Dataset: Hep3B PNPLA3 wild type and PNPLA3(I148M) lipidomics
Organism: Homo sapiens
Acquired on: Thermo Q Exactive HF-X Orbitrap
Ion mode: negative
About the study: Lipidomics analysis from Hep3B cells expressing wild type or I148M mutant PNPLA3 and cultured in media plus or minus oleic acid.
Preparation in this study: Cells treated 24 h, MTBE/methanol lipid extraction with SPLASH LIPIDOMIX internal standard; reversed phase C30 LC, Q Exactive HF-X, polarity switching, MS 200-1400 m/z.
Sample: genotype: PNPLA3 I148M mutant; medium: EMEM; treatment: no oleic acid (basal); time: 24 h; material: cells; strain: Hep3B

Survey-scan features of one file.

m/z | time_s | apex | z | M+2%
219.8451 | 47 | 1.3e6 | - | -
265.8506 | 47 | 8.4e5 | - | -
217.8651 | 47 | 3.8e5 | - | -
207.8362 | 48 | 7.8e6 | - | -
205.8392 | 48 | 7.5e6 | - | -
209.8333 | 48 | 2.6e6 | - | -
341.9129 | 48 | 5.5e5 | - | -
215.8681 | 48 | 5.3e5 | - | -
273.8271 | 48 | 4.9e5 | - | -
275.8241 | 48 | 3.7e5 | - | -
221.8884 | 49 | 2.8e6 | - | -
219.8913 | 49 | 2.7e6 | - | -
223.8855 | 49 | 7.5e5 | - | -
203.7985 | 49 | 6.9e5 | - | -
267.0734 | 51 | 5.6e5 | 1 | -
248.9602 | 52 | 2.8e6 | - | -
316.9476 | 52 | 1.4e6 | - | -
238.9313 | 52 | 1.1e6 | - | -
214.0481 | 52 | 9.3e5 | - | -
306.9189 | 52 | 8.9e5 | - | -
242.0796 | 52 | 7.7e5 | - | -
264.9343 | 52 | 3.8e5 | - | -
374.9063 | 52 | 3.7e5 | - | -
302.1009 | 53 | 1.2e6 | 1 | -
328.9794 | 53 | 1.1e6 | - | -
384.9353 | 53 | 4.5e5 | - | -
244.9079 | 54 | 5.8e5 | 1 | 88
429.0799 | 57 | 6.9e5 | 1 | 3
265.1479 | 68 | 1.1e6 | 1 | 5
242.0820 | 73 | 9.7e5 | 1 | 1
309.1741 | 75 | 3.8e5 | 1 | -
311.1687 | 78 | 7.6e5 | 1 | 5
265.1479 | 79 | 1.1e6 | 1 | 5
325.1842 | 90 | 4.5e5 | 1 | 5
309.1741 | 91 | 4.9e5 | 1 | 2
311.1687 | 94 | 6.1e5 | 1 | 2
555.2727 | 96 | 8.8e5 | 1 | 7
512.2993 | 104 | 4.1e5 | 1 | 6
538.3150 | 111 | 5.7e5 | 1 | 5
500.2784 | 113 | 7.7e5 | 1 | 5
483.2728 | 124 | 3.9e5 | 1 | 5
264.1605 | 127 | 4.8e5 | 1 | -
509.2883 | 132 | 1.2e6 | 1 | 6
540.3306 | 153 | 1.9e7 | 1 | 5
480.3094 | 153 | 2.2e6 | 1 | 5
608.3180 | 153 | 3.7e5 | 1 | -
248.9601 | 155 | 2.9e6 | 1 | -
452.2781 | 156 | 1.4e7 | 1 | 4
573.3900 | 162 | 1.3e7 | 1 | 6
513.3687 | 162 | 1.4e6 | 1 | 4
572.3838 | 162 | 8.0e5 | - | -
566.3461 | 163 | 2.7e6 | 1 | 7
485.3376 | 165 | 6.5e6 | 1 | 5
484.3313 | 165 | 5.2e5 | - | -
478.2937 | 166 | 5.0e6 | 1 | -
554.3463 | 191 | 5.0e5 | 1 | 6
466.2938 | 193 | 3.8e5 | 1 | 5
568.3618 | 238 | 1.3e7 | 1 | 6
508.3405 | 238 | 1.4e6 | 1 | -
226.9781 | 238 | 7.3e5 | 1 | -
248.9601 | 240 | 4.3e6 | 1 | -
480.3094 | 241 | 1.6e7 | 1 | 5
745.6103 | 315 | 1.2e6 | 1 | 16
725.6415 | 315 | 3.8e5 | 1 | 15
235.9257 | 316 | 1.8e6 | - | -
231.9313 | 316 | 5.0e5 | - | -
249.9778 | 316 | 4.5e5 | - | -
235.9257 | 319 | 1.6e6 | 1 | -
793.6289 | 323 | 7.4e5 | - | -
248.9601 | 324 | 4.5e6 | - | -
384.9351 | 324 | 6.2e5 | - | -
813.5976 | 325 | 2.6e6 | 1 | 15
762.6003 | 325 | 7.4e5 | 1 | 14
281.2485 | 325 | 5.1e5 | 1 | -
794.6323 | 326 | 4.3e5 | 1 | -
465.3040 | 354 | 1.8e6 | 1 | 4
813.5977 | 370 | 1.0e6 | 1 | 14
745.6104 | 389 | 1.0e6 | 1 | 15
492.3458 | 403 | 7.2e5 | 1 | -
762.6004 | 425 | 7.2e5 | 1 | 13
814.6010 | 426 | 1.3e6 | 1 | 7
793.6290 | 426 | 8.5e5 | 1 | 12
384.9352 | 426 | 6.2e5 | 1 | -
859.5876 | 426 | 5.4e5 | 1 | 23
765.4714 | 441 | 4.7e5 | 1 | 14
865.5025 | 447 | 1.3e7 | 1 | 17
813.5975 | 447 | 3.8e6 | 1 | 13
793.6286 | 447 | 1.3e6 | 1 | 14
271.0158 | 447 | 3.7e5 | - | -
933.4899 | 447 | 3.7e5 | 1 | 18
226.9781 | 448 | 1.0e6 | - | -
791.4871 | 453 | 2.5e6 | 1 | 15
536.3721 | 462 | 5.8e5 | 1 | 6
841.5029 | 463 | 4.9e5 | 1 | -
867.5185 | 469 | 7.8e5 | 1 | 17
817.5030 | 472 | 1.2e6 | 1 | 14
776.4993 | 482 | 9.4e5 | 1 | 19
805.5032 | 492 | 9.0e5 | 1 | 12
867.5185 | 495 | 1.1e6 | 1 | 19
843.5182 | 495 | 3.9e5 | 1 | 19
